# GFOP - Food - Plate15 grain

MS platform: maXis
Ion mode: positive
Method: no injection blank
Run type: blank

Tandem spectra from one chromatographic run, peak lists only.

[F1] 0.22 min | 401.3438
[93.0370,7], [117.0376,11], [127.0934,13], [143.0881,6], [145.1048,16], [163.1149,36], [181.1242,10], [317.2551,9], [318.2534,5], [399.3349,6], [401.3464,100]

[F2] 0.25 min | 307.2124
[118.9991,4], [121.0280,33], [122.0131,4], [137.0090,42], [138.0100,4], [139.0261,7], [153.0034,48], [155.0182,38], [157.0003,7], [171.0147,100], [172.0134,17], [173.0128,12], [213.0538,17], [223.1198,10], [239.1139,7]

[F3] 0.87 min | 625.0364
[540.0059,11], [622.0288,100], [623.0319,17]

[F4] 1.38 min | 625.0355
[540.0064,10], [622.0293,100], [623.0319,18]

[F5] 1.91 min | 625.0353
[540.0065,10], [622.0292,100], [623.0318,18]

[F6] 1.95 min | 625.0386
[540.0065,10], [622.0289,100], [623.0320,18]

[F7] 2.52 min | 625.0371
[540.0065,10], [622.0291,100], [623.0317,17]

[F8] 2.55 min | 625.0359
[540.0062,10], [622.0289,100], [623.0320,18]

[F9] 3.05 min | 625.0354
[540.0059,10], [622.0287,100], [623.0314,17]

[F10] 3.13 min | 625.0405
[540.0061,10], [622.0287,100], [623.0320,18]

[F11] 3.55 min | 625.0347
[540.0057,10], [622.0287,100], [623.0313,18]

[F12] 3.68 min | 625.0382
[540.0064,10], [622.0291,100], [623.0321,18]

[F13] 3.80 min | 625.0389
[477.9899,4], [540.0060,11], [558.0169,4], [622.0292,100], [623.0319,18]

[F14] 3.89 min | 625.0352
[540.0062,10], [622.0290,100], [623.0321,17]

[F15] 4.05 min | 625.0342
[540.0062,10], [622.0292,100], [623.0321,18]

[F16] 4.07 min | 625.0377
[540.0064,10], [622.0292,100], [623.0321,18]

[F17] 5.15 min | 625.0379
[477.9887,4], [540.0061,10], [622.0289,100], [623.0320,18]

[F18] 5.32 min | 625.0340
[477.9899,4], [540.0063,10], [622.0292,100], [623.0323,18]

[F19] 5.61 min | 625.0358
[540.0052,10], [622.0283,100], [623.0311,17]

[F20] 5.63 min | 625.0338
[477.9892,4], [540.0058,10], [622.0286,100], [623.0317,17]

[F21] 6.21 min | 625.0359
[477.9901,4], [540.0065,11], [622.0289,100], [623.0322,18]

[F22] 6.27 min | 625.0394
[540.0064,10], [622.0290,100], [623.0320,17]

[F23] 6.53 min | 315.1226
[105.0345,29], [106.0376,4], [149.0603,100], [150.0623,11]

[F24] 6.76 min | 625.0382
[540.0068,10], [622.0288,100], [623.0317,18]

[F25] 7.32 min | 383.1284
[121.0287,100], [122.0326,9], [141.0685,7], [157.0675,9], [168.0527,6], [197.0608,70], [198.0640,11], [213.0551,73], [214.0574,7], [289.0868,69], [290.0895,19], [331.2166,7], [383.1291,55]

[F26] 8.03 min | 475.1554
[157.0665,5], [213.0550,100], [214.0587,14], [289.0874,99], [290.0890,18], [291.0986,5], [475.1547,58]

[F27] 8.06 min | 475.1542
[157.0694,5], [168.0591,4], [213.0546,100], [214.0600,16], [289.0859,95], [290.0921,18], [475.1542,45]

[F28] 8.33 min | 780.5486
[146.9814,21], [184.0746,100], [185.0825,5], [575.5026,10], [597.4888,12], [598.4883,10], [721.4847,16], [722.4789,9], [723.4875,5], [780.5504,30]

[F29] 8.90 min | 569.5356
[317.2475,5], [567.4106,5], [569.5323,100]

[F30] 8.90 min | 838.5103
[146.9810,26], [164.9909,7], [184.0747,18], [262.0513,11], [575.5060,51], [576.5059,21], [577.5280,9], [578.5068,5], [597.4901,26], [598.4876,9], [721.4792,42], [722.4882,21], [777.5370,6], [780.5528,100], [781.5538,32], [782.5532,7], [836.5413,6]

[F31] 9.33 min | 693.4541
[171.1360,4], [437.2130,6], [483.3657,6], [505.3555,17], [575.5103,6], [690.4681,10], [691.4529,10], [693.4550,100]

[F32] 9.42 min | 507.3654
[251.1253,4], [313.2727,6], [507.3657,100]

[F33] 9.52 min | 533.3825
[195.1011,5], [251.1291,5], [533.3830,100]

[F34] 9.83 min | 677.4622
[109.1024,4], [195.1052,4], [421.2161,8], [489.3587,8], [505.3456,13], [576.5063,5], [577.5227,11], [674.4317,4], [675.4493,6], [675.5268,3], [677.4595,100]

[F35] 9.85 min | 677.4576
[211.0925,6], [227.1272,4], [399.2334,4], [421.2090,7], [489.3530,13], [505.3486,9], [576.5153,4], [577.5156,13], [578.5106,4], [675.4432,12], [677.4612,100]

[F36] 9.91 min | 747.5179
[95.0858,5], [109.0988,4], [123.1168,6], [184.0747,46], [239.2369,6], [263.2370,6], [308.2997,5], [313.2743,10], [337.2705,10], [575.5034,100], [576.5063,53], [577.5166,17], [603.5374,18], [604.5404,11], [605.5437,11], [621.4781,6], [745.4902,6], [747.5090,9]

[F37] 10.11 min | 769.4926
[184.0715,19], [195.0031,100], [196.0059,4], [307.2651,4], [575.5068,21], [576.5179,7], [577.5144,10], [597.4902,6], [598.4812,11], [633.5804,7], [769.4959,24]

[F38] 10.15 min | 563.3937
[181.0841,9], [282.2774,6], [475.3490,8], [561.4074,9], [563.3931,100]

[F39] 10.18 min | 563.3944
[181.0816,7], [307.1508,13], [310.3094,7], [383.3173,13], [453.3594,11], [475.3439,11], [561.3972,6], [563.3908,100]

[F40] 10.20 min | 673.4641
[391.2091,12], [479.3696,5], [501.3550,4], [502.3617,5], [515.3657,6], [575.5006,19], [576.5148,6], [577.5176,13], [578.5251,4], [670.4728,8], [673.4628,100]

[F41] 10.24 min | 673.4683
[109.1028,4], [391.2092,14], [493.3894,4], [501.3530,7], [515.3678,8], [575.5015,13], [576.5100,8], [577.5195,17], [578.5316,4], [673.4684,100]

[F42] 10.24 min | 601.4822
[321.2397,38], [322.2489,5], [558.0193,10], [599.4196,5], [601.4822,100]

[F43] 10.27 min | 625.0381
[477.9893,4], [540.0063,11], [622.0289,100], [623.0318,18]

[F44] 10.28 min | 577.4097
[81.0716,10], [97.1016,6], [101.0716,6], [109.0973,6], [133.0987,6], [165.1300,7], [195.1007,14], [245.2254,6], [263.2382,7], [321.1665,7], [383.3176,8], [384.3149,7], [405.3019,8], [461.3260,10], [489.3588,6], [575.4120,12], [575.5093,14], [577.4078,100]

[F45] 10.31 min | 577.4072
[95.0846,5], [109.1033,7], [147.1177,4], [163.1508,5], [195.0995,7], [196.1070,5], [245.2273,5], [263.2375,8], [299.1858,5], [321.1646,5], [383.3197,13], [405.3014,7], [489.3482,10], [490.3565,4], [575.4099,8], [575.5104,14], [577.4084,100]

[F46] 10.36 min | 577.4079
[109.0990,4], [195.1004,14], [196.1016,2], [239.2367,4], [280.2623,3], [299.1895,4], [321.1689,6], [383.3179,10], [384.3223,4], [405.2970,6], [467.3737,6], [468.3821,2], [469.3747,2], [489.3527,8], [490.3606,5], [575.4246,3], [575.5039,6], [577.4077,100]

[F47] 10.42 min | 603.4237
[109.1024,4], [195.0981,10], [299.1913,4], [321.1662,12], [322.1693,5], [409.3276,7], [493.3827,7], [515.3762,5], [601.4123,4], [601.4850,9], [603.4221,100]

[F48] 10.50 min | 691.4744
[109.0997,3], [190.8983,3], [225.1114,7], [413.2548,3], [435.2375,8], [436.2405,3], [468.3859,3], [489.3505,11], [490.3568,5], [498.3860,3], [516.3770,3], [519.3740,7], [520.3732,4], [575.4959,5], [597.4790,3], [688.4873,14], [689.4952,11], [691.4741,100]

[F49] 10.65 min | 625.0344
[540.0063,10], [622.0292,100], [623.0319,17]

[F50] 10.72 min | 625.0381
[540.0063,10], [622.0291,100], [623.0316,18]

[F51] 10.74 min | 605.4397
[195.0999,9], [327.2162,7], [349.1982,13], [411.3116,3], [411.3472,8], [433.3171,4], [467.3719,5], [489.3520,6], [495.4030,3], [602.5176,5], [603.4861,6], [605.4372,100]

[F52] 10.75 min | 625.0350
[540.0065,10], [622.0292,100], [623.0323,18]

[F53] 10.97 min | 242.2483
[74.0507,3], [174.9013,7], [200.2355,10], [228.8931,3], [242.2487,100]

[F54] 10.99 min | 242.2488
[74.0618,9], [200.2380,21], [210.8827,5], [228.8958,6], [242.2478,100]

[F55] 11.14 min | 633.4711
[195.0953,4], [349.1960,3], [377.2291,5], [405.2633,7], [439.3770,6], [440.3812,6], [461.3389,3], [489.3553,4], [631.4939,10], [633.4717,100]

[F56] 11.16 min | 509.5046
[226.2196,14], [253.2660,10], [254.2488,90], [255.2525,12], [271.2757,18], [272.2748,5], [281.2922,8], [282.2812,100], [283.2824,25], [284.2892,5], [299.3049,23], [300.3119,5], [310.3092,19], [311.3105,6]

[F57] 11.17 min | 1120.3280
[133.0894,5], [144.0813,5], [161.1353,6], [245.2288,7], [263.2367,12], [281.2441,6], [307.2654,65], [308.2664,18], [309.2746,9], [548.3494,6], [583.4742,5], [657.3675,5], [789.4401,21], [790.4511,11], [833.4662,6], [1095.6881,10], [1096.7065,6], [1120.3286,100]

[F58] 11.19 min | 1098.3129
[239.1538,5], [245.2301,7], [263.2116,4], [263.2361,20], [264.2389,6], [281.2486,5], [307.2643,47], [308.2652,15], [309.2783,4], [526.3447,6], [526.8416,5], [583.4688,6], [745.4209,20], [746.4223,6], [789.4462,6], [1051.6798,7], [1052.6821,6], [1098.3126,100]

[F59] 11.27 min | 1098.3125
[125.1337,5], [133.0914,6], [163.1487,4], [165.1668,4], [195.1218,4], [245.2242,10], [263.2384,22], [281.2487,6], [307.2640,54], [308.2703,10], [526.3416,6], [526.8413,4], [745.4212,11], [746.4219,7], [789.4598,6], [1051.6824,9], [1052.6774,5], [1098.3123,100]

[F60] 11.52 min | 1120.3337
[133.0861,4], [188.1053,3], [245.2280,6], [263.2387,12], [264.2414,5], [281.2499,4], [307.2638,41], [308.2680,10], [548.3561,10], [548.8577,5], [789.4443,17], [790.4626,4], [833.4860,4], [840.5879,4], [980.2066,3], [1095.7014,9], [1096.7119,5], [1120.3248,100]

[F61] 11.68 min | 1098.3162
[133.0872,5], [245.2277,10], [263.2381,15], [264.2422,5], [281.2517,5], [307.2643,43], [308.2670,11], [309.2776,3], [526.3332,4], [526.8452,6], [583.4672,4], [677.4514,3], [745.4151,13], [746.4250,7], [789.4454,4], [1051.6727,11], [1052.6832,5], [1098.3148,100]

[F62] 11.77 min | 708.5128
[439.2043,13], [495.2693,52], [496.2708,21], [551.3306,91], [552.3331,29], [553.3352,9], [607.3914,100], [608.3967,33], [609.3989,11], [663.4536,92], [664.4573,52], [665.4614,9]

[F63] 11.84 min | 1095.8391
[133.0852,15], [245.2264,17], [263.2383,38], [281.2483,12], [307.2642,100], [308.2650,15], [526.3403,11], [583.4729,12], [745.4174,32], [746.4156,10], [789.4451,17], [958.1922,9], [1051.6707,16], [1052.6819,10], [1092.7694,19], [1093.1113,19], [1093.4474,17], [1093.7816,13]

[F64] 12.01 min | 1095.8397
[133.0847,9], [245.2260,22], [263.2377,34], [281.2498,7], [307.2634,100], [308.2686,17], [526.3430,15], [745.4219,23], [746.4278,12], [789.4464,9], [1051.6682,17], [1052.6891,7], [1092.4470,9], [1092.7699,19], [1093.1011,15], [1093.4454,17], [1093.7706,11], [1094.1071,7]

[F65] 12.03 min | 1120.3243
[97.1045,3], [133.0870,4], [167.1442,3], [245.2256,6], [263.2368,10], [264.2375,3], [281.2517,3], [307.2633,43], [308.2661,15], [309.2773,3], [548.3565,5], [548.8510,5], [699.4650,3], [789.4482,12], [790.4453,5], [791.4521,3], [1095.6985,7], [1120.3301,100]

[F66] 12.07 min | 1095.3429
[245.2255,15], [263.2375,40], [264.2430,10], [281.2470,15], [307.2650,100], [308.2676,24], [526.3419,16], [745.4156,35], [746.4359,8], [789.4515,10], [818.0763,8], [1051.6791,10], [1052.6827,10], [1092.4213,7], [1092.7728,13], [1093.1089,19], [1093.4406,20], [1093.7762,12]

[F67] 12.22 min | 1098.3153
[133.0876,3], [245.2278,6], [263.2374,14], [264.2439,5], [281.2500,5], [307.2644,39], [308.2679,8], [526.3441,5], [526.8439,4], [537.3363,3], [569.3159,3], [583.4696,4], [745.4192,13], [746.4243,3], [789.4525,5], [958.1904,3], [1051.6859,8], [1098.3151,100]

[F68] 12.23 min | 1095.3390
[133.0877,9], [245.2307,17], [263.2393,32], [281.2485,12], [307.2646,100], [308.2658,17], [526.3417,17], [583.4730,12], [745.4237,22], [746.4263,16], [789.4474,14], [1051.6682,16], [1052.6862,9], [1092.4308,12], [1092.7640,23], [1093.1046,28], [1093.4480,19], [1093.7722,22]

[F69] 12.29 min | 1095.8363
[245.2268,16], [263.2376,43], [281.2457,11], [307.2647,100], [308.2645,17], [526.3375,16], [526.8477,17], [745.4185,33], [746.4249,11], [789.4521,12], [958.1990,11], [1051.6746,15], [1052.6704,13], [1092.4408,14], [1092.7705,22], [1093.1083,25], [1093.4470,16], [1093.7833,22]

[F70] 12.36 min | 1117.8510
[123.1182,9], [133.0859,9], [245.2277,20], [263.2391,45], [281.2513,17], [307.2641,100], [308.2675,38], [309.2749,12], [548.3536,19], [548.8559,12], [583.4757,8], [789.4429,26], [790.4460,13], [1095.7032,19], [1096.7039,10], [1113.7777,14], [1114.1265,19], [1114.7803,10]

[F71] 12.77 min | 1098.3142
[133.0849,3], [245.2292,6], [263.2381,9], [307.2648,37], [308.2705,8], [526.3453,3], [526.8463,3], [534.3218,3], [583.4749,6], [745.4259,10], [746.4174,4], [789.4348,3], [817.5688,4], [818.0833,3], [958.7029,3], [1051.6740,5], [1052.6768,4], [1098.3152,100]

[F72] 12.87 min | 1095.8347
[245.2275,28], [263.2385,38], [281.2490,11], [307.2643,100], [308.2693,25], [526.3393,17], [534.3261,11], [745.4203,37], [746.4230,13], [789.4520,11], [1051.6809,17], [1052.6779,15], [1092.4402,21], [1092.7706,37], [1093.1127,38], [1093.4418,23], [1093.7676,23], [1094.1281,12]

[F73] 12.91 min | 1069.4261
[83.0858,6], [133.0857,15], [177.1100,6], [245.2274,14], [263.2366,20], [281.2474,9], [307.2641,100], [308.2687,24], [309.2769,10], [701.3903,7], [702.4015,6], [860.5198,9], [861.0275,6], [1022.6422,6], [1023.6598,7], [1065.7478,7], [1067.7905,15], [1069.4266,69]

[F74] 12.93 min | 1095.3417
[245.2275,21], [263.2375,26], [281.2498,12], [307.2646,100], [308.2664,23], [526.3459,15], [526.8460,10], [583.4697,11], [745.4236,38], [746.4337,9], [789.4478,10], [1051.6661,15], [1052.6792,10], [1092.4254,14], [1092.7781,20], [1093.1063,27], [1093.4434,24], [1093.7815,16]
